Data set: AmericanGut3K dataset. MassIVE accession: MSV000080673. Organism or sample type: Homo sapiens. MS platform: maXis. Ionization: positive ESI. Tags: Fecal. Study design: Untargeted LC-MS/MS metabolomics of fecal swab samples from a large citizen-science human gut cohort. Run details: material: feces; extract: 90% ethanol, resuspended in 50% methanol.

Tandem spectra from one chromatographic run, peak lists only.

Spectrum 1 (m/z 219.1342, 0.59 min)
mzs <- c(219.1353, 217.0742, 210.1217, 201.1136, 200.9531, 200.1249, 200.0899, 190.1170, 174.1168, 173.1331, 160.0580, 155.1037, 150.0609, 148.0607, 146.0404, 135.0796, 121.0455, 118.0843)
intensities <- c(999, 45, 56, 56, 59, 137, 49, 59, 91, 196, 45, 52, 48, 214, 49, 48, 40, 256)

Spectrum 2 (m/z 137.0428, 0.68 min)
mzs <- c(137.0456, 135.0297, 125.0458, 121.0719, 119.0487, 110.0585, 109.0613, 88.0211)
intensities <- c(999, 51, 51, 48, 53, 46, 54, 49)

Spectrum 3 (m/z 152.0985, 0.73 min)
mzs <- c(152.1012, 146.0328, 137.9511, 135.0276, 133.0892, 133.0077, 128.0197, 116.0008, 107.0657, 90.0638, 89.0582, 85.0848, 80.0133)
intensities <- c(136, 131, 72, 75, 125, 45, 128, 61, 72, 115, 999, 56, 85)

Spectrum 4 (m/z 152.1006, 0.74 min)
mzs <- c(138.1299, 135.1248, 132.0900, 131.0638, 128.0189, 123.0090, 118.0366, 112.0864, 111.0249, 110.9431, 90.9751, 89.0593, 85.0798)
intensities <- c(75, 88, 58, 56, 82, 45, 51, 43, 54, 66, 43, 999, 43)

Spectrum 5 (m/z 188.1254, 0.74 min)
mzs <- c(181.9475, 171.1074, 170.9948, 170.0780, 169.0938, 160.1124, 152.9868, 152.8755, 142.1196, 132.0831, 129.0722, 127.0758, 116.0676, 105.0012, 100.9888, 88.0375, 86.0938)
intensities <- c(500, 400, 519, 480, 480, 539, 460, 500, 360, 340, 360, 719, 859, 360, 599, 419, 999)

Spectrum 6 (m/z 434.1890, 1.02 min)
mzs <- c(434.1927, 432.1848, 431.9557, 419.1552, 413.6680, 411.0951, 333.1924, 306.1292, 264.1205, 260.8563, 196.0582, 186.1091, 167.0675, 167.0419, 166.0871, 153.0414, 151.1225, 120.0809)
intensities <- c(999, 90, 95, 106, 95, 106, 92, 122, 98, 87, 87, 92, 106, 106, 141, 147, 90, 155)

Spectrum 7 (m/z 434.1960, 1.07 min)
mzs <- c(434.1941, 402.0795, 392.1688, 384.1934, 368.0611, 357.1931, 323.1632, 320.9599, 257.2011, 254.0319, 232.1117, 221.0912, 201.0724, 173.1248, 141.1022, 140.0674, 139.0833, 89.1080)
intensities <- c(999, 83, 129, 86, 91, 99, 126, 94, 96, 78, 110, 78, 121, 86, 102, 121, 83, 104)

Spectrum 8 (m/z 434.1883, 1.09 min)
mzs <- c(434.1912, 427.8150, 417.1633, 414.1580, 399.0612, 395.1823, 332.1082, 323.1529, 306.1379, 301.1683, 257.1140, 201.0702, 169.0998, 140.0674, 130.0583, 129.1477, 127.1068, 127.0857)
intensities <- c(999, 50, 55, 55, 45, 45, 45, 88, 92, 51, 50, 73, 54, 45, 54, 67, 50, 51)

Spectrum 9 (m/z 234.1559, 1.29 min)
mzs <- c(218.0946, 215.1362, 211.1236, 187.1455, 171.1443, 159.0793, 157.0137, 153.0602, 148.0524, 146.0303, 134.9790, 134.0752, 132.1003, 127.1251, 126.1292, 124.9904, 87.0471, 86.0967)
intensities <- c(121, 238, 144, 896, 153, 153, 139, 149, 149, 126, 139, 117, 999, 126, 131, 153, 180, 324)

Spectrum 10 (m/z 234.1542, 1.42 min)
mzs <- c(232.1330, 231.9720, 225.0072, 217.0873, 215.1406, 210.0764, 207.0096, 191.0807, 188.1444, 187.1420, 169.1321, 161.1273, 149.1074, 139.0712, 136.0700, 132.1009, 131.0022, 86.0920)
intensities <- c(121, 112, 285, 130, 273, 143, 134, 134, 117, 536, 212, 108, 130, 398, 151, 999, 156, 242)

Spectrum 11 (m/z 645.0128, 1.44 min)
mzs <- c(645.0167, 643.0303, 642.2427, 586.6893, 572.6174, 563.0027, 495.1440, 465.0078, 453.8850, 435.0320, 381.9880, 357.9714, 334.0992, 283.1059, 282.0954, 244.0878, 218.0945, 156.9432)
intensities <- c(999, 250, 275, 287, 300, 412, 237, 524, 262, 275, 262, 275, 512, 275, 362, 250, 312, 262)

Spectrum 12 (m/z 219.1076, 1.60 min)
mzs <- c(219.1107, 217.1052, 217.0808, 217.0465, 213.9769, 196.9534, 194.9404, 190.0041, 177.9481, 149.1301, 148.0611, 131.0236, 130.8859, 130.0341, 128.1004, 124.0797, 84.9577, 83.0186)
intensities <- c(879, 999, 184, 264, 272, 200, 136, 240, 192, 152, 607, 256, 192, 240, 240, 168, 248, 160)

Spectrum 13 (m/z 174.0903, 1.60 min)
mzs <- c(174.0908, 169.0438, 165.1005, 151.9343, 151.0376, 150.0127, 131.0496, 130.0874, 129.1101, 113.0929, 112.9585, 87.0963)
intensities <- c(999, 109, 55, 63, 164, 248, 98, 89, 63, 66, 89, 78)

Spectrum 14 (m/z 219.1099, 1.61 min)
mzs <- c(219.1088, 217.1045, 217.0638, 205.0336, 200.0002, 183.0291, 178.1307, 156.1127, 156.0963, 141.0714, 139.0395, 134.0547, 132.0993, 131.0557, 130.0940, 120.9810, 112.0748, 86.0965)
intensities <- c(542, 999, 94, 143, 71, 97, 97, 88, 84, 88, 101, 88, 84, 123, 88, 94, 97, 113)

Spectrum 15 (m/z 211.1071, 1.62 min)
mzs <- c(211.1072, 195.1224, 177.1081, 133.0855, 107.0710, 89.0594)
intensities <- c(72, 999, 47, 171, 63, 253)

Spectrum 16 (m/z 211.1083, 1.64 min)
mzs <- c(205.1688, 196.1241, 195.1206, 195.0850, 194.1120, 192.0983, 192.0243, 189.9330, 178.0636, 164.0983, 163.1054, 151.0931, 151.0730, 143.9989, 136.0765, 133.0844, 89.0557, 87.0395)
intensities <- c(57, 212, 999, 80, 59, 82, 72, 57, 69, 109, 97, 63, 55, 59, 78, 78, 107, 63)

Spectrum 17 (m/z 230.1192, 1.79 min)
mzs <- c(230.1172, 215.0950, 213.0793, 206.1235, 200.0700, 197.1281, 189.8884, 183.0619, 179.0755, 176.0845, 169.9819, 159.9742, 153.0680, 140.9874, 117.0920, 113.0576, 86.0951, 81.0332)
intensities <- c(999, 523, 92, 108, 231, 79, 120, 79, 86, 133, 86, 136, 89, 79, 79, 127, 111, 89)

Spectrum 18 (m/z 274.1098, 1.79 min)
mzs <- c(274.1113, 259.0874, 256.1731, 244.0580, 241.0749, 201.0444, 198.0564, 189.0756, 184.1320, 184.0680, 170.0609, 159.1219, 151.9783, 137.0725, 133.0762, 104.0498, 99.0427, 86.0950)
intensities <- c(999, 162, 85, 98, 90, 74, 85, 87, 80, 74, 74, 74, 61, 85, 74, 119, 74, 77)

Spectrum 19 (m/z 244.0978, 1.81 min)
mzs <- c(244.0950, 242.0945, 226.0506, 225.1306, 212.0976, 209.0824, 203.0728, 201.0927, 193.0005, 170.0432, 166.1168, 166.0118, 154.0829, 129.1026, 123.0440, 115.0385, 108.0424, 98.0972)
intensities <- c(999, 53, 66, 80, 61, 80, 76, 55, 66, 70, 59, 63, 51, 66, 106, 63, 78, 57)

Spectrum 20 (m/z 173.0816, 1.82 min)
mzs <- c(173.0793, 169.0467, 167.0488, 160.0379, 148.9793, 143.9997, 143.1139, 136.9267, 132.0019, 116.0712, 115.0541, 84.0829)
intensities <- c(999, 106, 55, 94, 70, 55, 67, 70, 94, 67, 70, 100)

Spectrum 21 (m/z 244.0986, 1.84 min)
mzs <- c(244.0976, 227.1014, 227.0527, 224.0636, 221.0349, 199.0318, 197.0819, 184.1732, 175.0219, 137.0596, 132.9718, 125.0128, 123.0441, 116.0683, 111.0315, 109.0501, 108.0430, 88.9495)
intensities <- c(999, 41, 40, 50, 35, 34, 39, 35, 37, 37, 34, 34, 88, 53, 61, 44, 127, 49)

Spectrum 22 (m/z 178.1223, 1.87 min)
mzs <- c(178.1246, 169.0166, 152.1073, 147.1108, 137.9655, 135.9473, 129.0277, 119.0839, 119.0446, 99.0766, 96.9903, 79.0536)
intensities <- c(999, 61, 36, 53, 73, 47, 105, 47, 118, 55, 65, 77)

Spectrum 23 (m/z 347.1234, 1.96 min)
mzs <- c(345.2249, 330.1621, 326.8493, 302.0539, 231.1084, 214.0775, 213.1586, 209.0503, 186.1137, 171.0730, 167.0829, 158.0837, 145.0702, 140.1026, 136.0781, 132.0929, 114.0892, 98.0649)
intensities <- c(222, 132, 148, 112, 129, 138, 247, 125, 321, 119, 999, 125, 154, 109, 164, 119, 122, 116)

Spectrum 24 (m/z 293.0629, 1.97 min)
mzs <- c(293.0633, 291.1429, 291.1060, 225.1266, 219.1505, 213.0939, 200.1368, 200.0915, 187.0046, 186.0522, 182.0864, 171.1378, 152.0691, 136.0736, 130.0856, 120.0783, 113.0303, 84.0818)
intensities <- c(999, 222, 103, 94, 116, 103, 94, 97, 94, 150, 94, 103, 100, 113, 100, 188, 122, 103)

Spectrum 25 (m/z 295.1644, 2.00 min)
mzs <- c(295.1673, 273.0740, 268.1717, 258.1224, 231.8361, 231.0654, 223.1086, 217.0835, 204.0672, 192.0778, 165.1072, 162.0817, 151.0367, 136.0755, 130.0844, 121.0625, 86.0943, 84.0825)
intensities <- c(999, 42, 36, 44, 44, 42, 59, 36, 45, 37, 36, 35, 36, 54, 129, 39, 40, 46)

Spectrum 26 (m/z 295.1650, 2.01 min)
mzs <- c(295.1668, 293.2830, 293.0658, 277.1281, 276.1305, 267.1187, 237.0921, 218.1100, 213.1057, 200.1389, 176.0919, 161.1047, 149.0483, 138.0897, 131.0941, 130.0884, 85.0621, 84.0798)
intensities <- c(999, 68, 55, 58, 139, 59, 59, 59, 55, 51, 52, 52, 62, 54, 54, 169, 51, 107)

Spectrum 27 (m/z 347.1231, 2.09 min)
mzs <- c(347.1275, 345.1891, 345.1313, 301.1192, 273.1317, 269.1099, 255.1456, 239.0837, 212.1081, 212.0448, 197.0466, 192.0503, 189.0925, 167.0801, 163.1012, 163.0348, 139.0840, 87.1002)
intensities <- c(520, 177, 146, 219, 239, 191, 121, 121, 135, 149, 121, 125, 208, 999, 153, 225, 163, 118)

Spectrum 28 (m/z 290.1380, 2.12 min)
mzs <- c(290.1352, 279.0600, 276.1168, 275.1240, 245.9177, 210.0573, 196.1045, 180.9665, 178.0901, 177.0772, 171.1130, 152.1078, 151.1057, 144.1187, 144.1029, 143.1165, 111.0450, 84.0820)
intensities <- c(999, 99, 140, 106, 94, 111, 97, 92, 99, 270, 164, 101, 97, 135, 145, 159, 123, 89)

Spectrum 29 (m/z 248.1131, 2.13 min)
mzs <- c(248.1103, 235.0752, 232.1363, 231.1018, 229.1350, 224.0611, 217.0942, 216.1080, 215.0777, 202.0822, 189.0521, 161.0602, 160.0765, 147.0803, 144.0808, 138.0544, 120.0833, 112.0809)
intensities <- c(999, 82, 85, 87, 123, 85, 120, 87, 166, 243, 95, 85, 92, 90, 87, 87, 110, 90)

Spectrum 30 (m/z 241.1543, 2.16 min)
mzs <- c(241.1512, 239.1495, 219.1472, 202.0579, 196.1203, 179.1189, 178.1227, 178.0915, 177.0664, 171.0970, 166.1290, 134.0882, 133.0846, 129.0996, 107.0323, 90.0623, 89.0583, 84.0818)
intensities <- c(234, 303, 119, 114, 203, 216, 186, 114, 107, 86, 97, 417, 635, 125, 130, 272, 999, 84)

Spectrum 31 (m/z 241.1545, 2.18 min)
mzs <- c(241.1544, 239.1445, 230.0531, 222.1216, 196.1261, 195.1191, 193.0600, 186.0460, 184.8751, 178.1154, 177.1157, 134.0903, 133.0856, 133.0560, 113.0203, 91.0599, 90.0616, 89.0585)
intensities <- c(167, 91, 63, 95, 72, 48, 54, 56, 48, 248, 106, 469, 705, 72, 44, 94, 451, 999)

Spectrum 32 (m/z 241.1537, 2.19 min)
mzs <- c(241.1562, 239.1526, 222.0985, 220.0655, 196.1283, 193.0018, 179.1153, 178.1171, 166.0952, 134.0893, 134.0415, 133.0853, 115.0878, 91.0778, 91.0611, 90.0607, 89.0584, 84.0849)
intensities <- c(173, 52, 58, 68, 82, 50, 71, 173, 52, 843, 49, 928, 59, 58, 52, 248, 999, 68)

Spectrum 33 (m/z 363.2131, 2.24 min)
mzs <- c(363.2113, 361.2029, 345.2059, 343.1924, 327.1938, 325.1720, 310.1792, 309.1752, 281.1989, 218.1423, 200.1280, 182.1160, 181.0982, 168.1026, 164.1050, 150.0938, 142.0467, 86.0969)
intensities <- c(556, 364, 220, 268, 251, 200, 209, 999, 158, 305, 302, 144, 322, 203, 243, 178, 127, 220)

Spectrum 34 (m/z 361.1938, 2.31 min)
mzs <- c(361.1990, 359.2348, 344.1103, 343.1873, 327.1938, 326.1720, 325.1740, 307.1651, 300.0849, 247.1221, 231.0963, 227.1781, 218.1425, 207.0662, 200.1288, 199.1854, 193.1444, 175.0559)
intensities <- c(999, 151, 131, 634, 164, 138, 766, 187, 187, 135, 168, 204, 516, 194, 621, 197, 122, 141)

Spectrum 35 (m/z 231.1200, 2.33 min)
mzs <- c(231.1187, 220.0430, 215.1169, 213.1661, 200.0549, 188.0665, 186.1173, 174.9878, 172.0793, 163.0276, 132.1002, 126.0484, 118.0873, 117.0578, 113.0636, 112.0087, 88.1018, 87.0535)
intensities <- c(999, 157, 89, 102, 102, 191, 89, 89, 92, 99, 96, 77, 105, 89, 117, 86, 86, 117)

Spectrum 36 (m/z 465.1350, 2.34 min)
mzs <- c(465.1382, 463.2373, 463.1830, 463.1513, 462.1653, 448.1646, 433.3125, 430.1861, 430.1374, 423.4084, 377.1910, 371.1653, 327.2149, 310.1390, 280.7190, 224.9866, 177.1038, 91.0378)
intensities <- c(999, 74, 71, 68, 74, 47, 44, 84, 59, 53, 44, 42, 48, 42, 44, 49, 52, 44)

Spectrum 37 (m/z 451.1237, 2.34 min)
mzs <- c(451.1228, 449.1988, 449.1373, 448.2589, 436.1031, 433.1591, 432.2200, 359.1087, 315.1982, 301.0995, 287.1088, 243.1212, 233.1096, 222.0649, 195.0617, 173.0738, 142.9413, 121.0605)
intensities <- c(999, 197, 77, 87, 75, 74, 81, 63, 77, 65, 84, 86, 70, 82, 113, 72, 94, 67)

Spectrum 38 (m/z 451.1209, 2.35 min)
mzs <- c(451.1203, 449.2081, 449.1565, 448.2110, 448.1666, 446.2079, 431.1828, 415.1026, 332.1766, 325.1153, 279.0571, 248.0984, 211.1091, 186.0818, 172.0493, 150.0718, 114.0573, 89.0616)
intensities <- c(999, 145, 81, 72, 65, 57, 83, 62, 58, 49, 53, 60, 52, 52, 49, 52, 53, 49)

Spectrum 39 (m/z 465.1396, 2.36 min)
mzs <- c(465.1357, 463.2202, 463.1674, 462.2126, 455.6959, 451.2019, 449.1383, 431.1649, 395.1667, 363.1297, 352.1044, 323.2050, 293.1078, 293.0230, 273.0412, 270.1213, 265.1564, 234.0497)
intensities <- c(999, 73, 79, 151, 89, 97, 75, 73, 71, 85, 69, 75, 103, 95, 85, 69, 77, 79)

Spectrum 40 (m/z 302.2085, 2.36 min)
mzs <- c(285.1792, 284.1786, 283.1749, 177.1116, 133.0857, 89.0588)
intensities <- c(41, 235, 999, 169, 291, 275)

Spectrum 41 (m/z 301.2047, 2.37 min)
mzs <- c(284.1783, 283.1749, 177.1119, 133.0852, 89.0588)
intensities <- c(137, 999, 122, 270, 244)

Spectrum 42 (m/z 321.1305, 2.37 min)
mzs <- c(321.1347, 319.1360, 261.1308)
intensities <- c(107, 999, 84)

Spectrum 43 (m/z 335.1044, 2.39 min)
mzs <- c(335.1049, 333.1829, 333.1176, 318.1207, 316.1232, 277.0985, 275.1109, 265.0912, 254.0963, 251.0803, 233.0665, 221.0688, 209.1280, 207.0473, 202.0860, 178.0798)
intensities <- c(965, 55, 999, 47, 52, 66, 266, 41, 41, 207, 112, 85, 47, 69, 44, 50)

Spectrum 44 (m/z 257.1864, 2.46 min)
mzs <- c(257.1845, 253.0655, 253.0356, 235.0517, 234.0512, 224.1381, 224.0851, 221.1180, 211.0536, 201.1797, 199.1835, 189.1131, 182.1395, 181.0688, 158.0740, 107.0878, 99.0980, 98.0939)
intensities <- c(999, 200, 114, 217, 92, 95, 103, 135, 135, 89, 103, 106, 81, 116, 108, 95, 114, 366)

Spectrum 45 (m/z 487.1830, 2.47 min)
mzs <- c(487.1776, 485.2284, 485.1652, 484.2274, 484.1184, 471.1897, 470.2738, 441.1772, 423.2189, 393.2111, 277.0945, 273.0660, 232.1237, 200.0685, 185.0995, 182.0921, 179.1050, 112.0788)
intensities <- c(990, 201, 292, 315, 237, 187, 187, 192, 292, 999, 233, 201, 187, 192, 224, 182, 182, 192)

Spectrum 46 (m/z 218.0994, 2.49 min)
mzs <- c(216.1513, 207.0542, 189.0441, 188.1424, 171.0347, 170.0743, 161.0632, 153.0123, 146.9973, 142.0642, 130.0698, 128.9913, 122.0412, 115.0735, 115.0560, 107.0483, 97.0990, 84.9595)
intensities <- c(301, 805, 650, 301, 388, 980, 941, 514, 427, 291, 427, 330, 359, 543, 417, 320, 320, 999)

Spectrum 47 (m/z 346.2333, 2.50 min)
mzs <- c(344.2276, 329.2068, 328.2045, 327.2017, 221.1389, 177.1119, 133.0854, 89.0591)
intensities <- c(66, 52, 239, 999, 42, 155, 373, 343)

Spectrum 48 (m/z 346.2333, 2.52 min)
mzs <- c(344.2271, 329.2060, 328.2043, 327.2011, 221.1384, 177.1119, 134.0885, 133.0853, 89.0591)
intensities <- c(61, 44, 273, 999, 48, 173, 47, 434, 438)

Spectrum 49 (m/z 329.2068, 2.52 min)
mzs <- c(329.2064, 327.2014, 283.1759, 239.1480, 221.1379, 177.1121, 134.0894, 133.0856, 90.0619, 89.0589)
intensities <- c(44, 999, 73, 71, 76, 423, 103, 967, 49, 862)

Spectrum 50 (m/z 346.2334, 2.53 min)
mzs <- c(344.2276, 329.2062, 328.2040, 327.2012, 221.1393, 177.1120, 133.0853, 89.0588)
intensities <- c(71, 42, 270, 999, 47, 186, 400, 371)

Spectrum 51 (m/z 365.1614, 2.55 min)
mzs <- c(365.1647, 363.1615, 305.1570)
intensities <- c(91, 999, 114)

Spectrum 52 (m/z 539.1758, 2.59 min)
mzs <- c(539.1736, 537.2677, 537.2338, 537.1990, 536.2626, 523.2480, 520.1900, 484.2329, 476.2255, 413.1681, 387.2043, 339.1145, 288.1439, 273.1736, 246.1471, 244.1361, 216.1208, 202.1575)
intensities <- c(999, 119, 116, 150, 70, 96, 84, 71, 94, 87, 77, 81, 67, 68, 246, 115, 99, 96)

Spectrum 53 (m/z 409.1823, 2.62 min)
mzs <- c(409.1836, 407.2365, 407.1880, 407.1219, 407.0684, 406.2309, 390.2064, 310.1863, 292.1782, 251.0718, 250.1169, 247.1527, 246.1461, 213.0779, 207.0506, 136.0772, 85.0833, 84.0798)
intensities <- c(999, 190, 221, 30, 17, 45, 17, 14, 14, 14, 25, 27, 36, 30, 18, 26, 46, 84)

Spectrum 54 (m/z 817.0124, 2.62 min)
mzs <- c(617.0003, 615.0135, 424.0088, 423.0000, 422.0044, 421.0006, 420.0091, 419.0024, 417.9964, 417.4979, 416.9940, 415.9917, 240.9840, 238.9834, 221.0228)
intensities <- c(45, 45, 50, 190, 96, 837, 153, 999, 143, 48, 101, 61, 47, 95, 52)

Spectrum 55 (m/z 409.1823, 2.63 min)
mzs <- c(409.1837, 407.2335, 407.1888, 349.1815, 84.0800)
intensities <- c(902, 163, 999, 98, 50)

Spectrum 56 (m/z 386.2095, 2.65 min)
mzs <- c(372.2328, 371.2275, 327.2019, 221.1383, 177.1114, 133.0853, 89.0590)
intensities <- c(70, 999, 41, 43, 171, 375, 326)

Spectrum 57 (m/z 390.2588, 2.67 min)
mzs <- c(388.2541, 373.2316, 372.2310, 371.2275, 221.1383, 177.1112, 133.0855, 89.0588)
intensities <- c(163, 45, 262, 999, 50, 174, 355, 325)

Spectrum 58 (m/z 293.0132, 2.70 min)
mzs <- c(293.0128, 276.1753, 254.1371, 245.1168, 244.1327, 238.0332, 215.0743, 203.1109, 196.1331, 195.1145, 190.1258, 174.0547, 150.0559, 142.0777, 134.0794, 112.0774, 96.0417, 91.0486)
intensities <- c(999, 121, 108, 95, 113, 85, 93, 85, 108, 111, 95, 103, 88, 82, 82, 106, 175, 149)

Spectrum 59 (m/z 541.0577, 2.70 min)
mzs <- c(539.2644, 538.2776, 273.0287, 272.1428, 272.0336, 271.0313, 269.1331, 158.0090, 157.0104, 156.0122, 116.0283)
intensities <- c(107, 53, 168, 42, 185, 999, 59, 85, 76, 456, 64)

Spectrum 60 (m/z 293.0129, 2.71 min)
mzs <- c(293.0135, 291.1773, 291.1332, 265.0844, 262.0972, 252.1102, 248.1385, 211.0864, 189.1099, 175.1130, 156.0561, 148.0751, 131.0835, 130.0499, 122.0823, 116.0770, 108.0817, 101.0538)
intensities <- c(999, 129, 168, 116, 119, 151, 151, 106, 106, 110, 116, 151, 151, 142, 119, 135, 113, 145)

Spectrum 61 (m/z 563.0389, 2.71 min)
mzs <- c(561.2259, 560.2523, 560.2045, 549.2591, 547.2471, 481.2649, 415.2527, 311.0219, 295.0044, 294.0132, 293.1248, 293.0132, 292.1157, 226.0810, 197.1155, 177.1096, 133.0827, 89.0584)
intensities <- c(93, 73, 89, 197, 72, 94, 321, 63, 123, 182, 63, 999, 403, 68, 66, 140, 154, 100)

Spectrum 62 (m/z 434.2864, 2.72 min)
mzs <- c(432.2799, 417.2595, 416.2576, 415.2538, 221.1386, 177.1118, 133.0854, 89.0589)
intensities <- c(318, 52, 252, 999, 70, 203, 360, 290)

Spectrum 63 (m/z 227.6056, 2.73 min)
mzs <- c(225.0648, 208.0869, 208.0565, 207.0532, 205.0923, 196.0884, 189.0431, 183.0778, 181.0385, 174.0697, 163.0261, 161.0640, 152.0610, 148.0571, 145.0180, 139.0530, 126.0429, 89.0587)
intensities <- c(63, 64, 87, 497, 999, 54, 86, 529, 174, 108, 188, 549, 90, 67, 173, 148, 107, 82)

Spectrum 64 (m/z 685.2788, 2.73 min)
mzs <- c(416.2568, 415.2544, 271.0333, 265.1627, 177.1107, 156.0124, 133.0852, 89.0598)
intensities <- c(134, 999, 60, 44, 67, 59, 222, 152)

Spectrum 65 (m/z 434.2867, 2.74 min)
mzs <- c(432.2805, 417.2588, 416.2574, 415.2537, 221.1381, 177.1118, 133.0853, 89.0589)
intensities <- c(356, 58, 263, 999, 68, 196, 330, 269)

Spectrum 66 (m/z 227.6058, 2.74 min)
mzs <- c(225.0632, 209.0953, 208.0956, 207.0527, 205.0915, 196.0873, 189.0408, 183.0778, 181.0358, 180.1037, 174.0715, 163.0278, 161.0638, 148.0550, 145.0164, 139.0525, 126.0445, 89.0587)
intensities <- c(91, 68, 107, 503, 999, 143, 234, 714, 139, 180, 67, 298, 466, 143, 189, 247, 89, 79)

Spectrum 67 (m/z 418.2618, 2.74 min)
mzs <- c(416.2570, 415.2533, 372.2318, 328.2040, 222.1412, 221.1374, 178.1153, 177.1116, 135.0887, 134.0889, 133.0855, 90.0623, 89.0589, 87.0434)
intensities <- c(999, 130, 80, 80, 91, 75, 239, 369, 53, 381, 920, 178, 922, 42)

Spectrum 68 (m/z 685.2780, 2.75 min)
mzs <- c(682.2501, 669.3018, 416.2586, 415.2538, 283.1752, 275.1422, 271.0335, 177.1101, 156.0092, 133.0851, 89.0597)
intensities <- c(44, 46, 223, 999, 51, 46, 51, 162, 105, 194, 133)

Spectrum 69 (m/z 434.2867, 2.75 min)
mzs <- c(432.2802, 417.2589, 416.2573, 415.2539, 371.2275, 221.1382, 177.1118, 133.0855, 89.0589)
intensities <- c(347, 54, 243, 999, 40, 76, 204, 367, 300)

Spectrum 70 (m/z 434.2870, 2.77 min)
mzs <- c(432.2808, 417.2597, 416.2581, 415.2538, 221.1380, 177.1120, 133.0855, 89.0590)
intensities <- c(325, 52, 231, 999, 66, 190, 366, 328)

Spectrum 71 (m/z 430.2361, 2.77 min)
mzs <- c(416.2571, 415.2540, 221.1389, 177.1122, 133.0854, 89.0589)
intensities <- c(119, 999, 58, 173, 360, 342)

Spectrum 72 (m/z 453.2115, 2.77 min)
mzs <- c(453.2113, 451.2151, 393.2086)
intensities <- c(130, 999, 88)

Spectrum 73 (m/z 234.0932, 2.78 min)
mzs <- c(234.0938, 225.0897, 212.0752, 211.0591, 207.0547, 205.0847, 205.0133, 197.0204, 196.0788, 189.0949, 183.0741, 161.0625, 153.1611, 152.0678, 151.0506, 147.0373, 131.0892, 105.8992)
intensities <- c(999, 66, 94, 89, 65, 103, 70, 82, 77, 66, 200, 350, 68, 68, 68, 129, 66, 92)

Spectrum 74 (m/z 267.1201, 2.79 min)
mzs <- c(267.1219, 240.1469, 237.0853, 236.1516, 233.0919, 217.0635, 207.0770, 203.0726, 198.1315, 193.0436, 177.0129, 172.0769, 170.0645, 154.0427, 140.1077, 133.0996, 128.0520, 86.0939)
intensities <- c(999, 58, 62, 47, 51, 65, 50, 47, 53, 51, 62, 47, 45, 45, 56, 48, 45, 54)
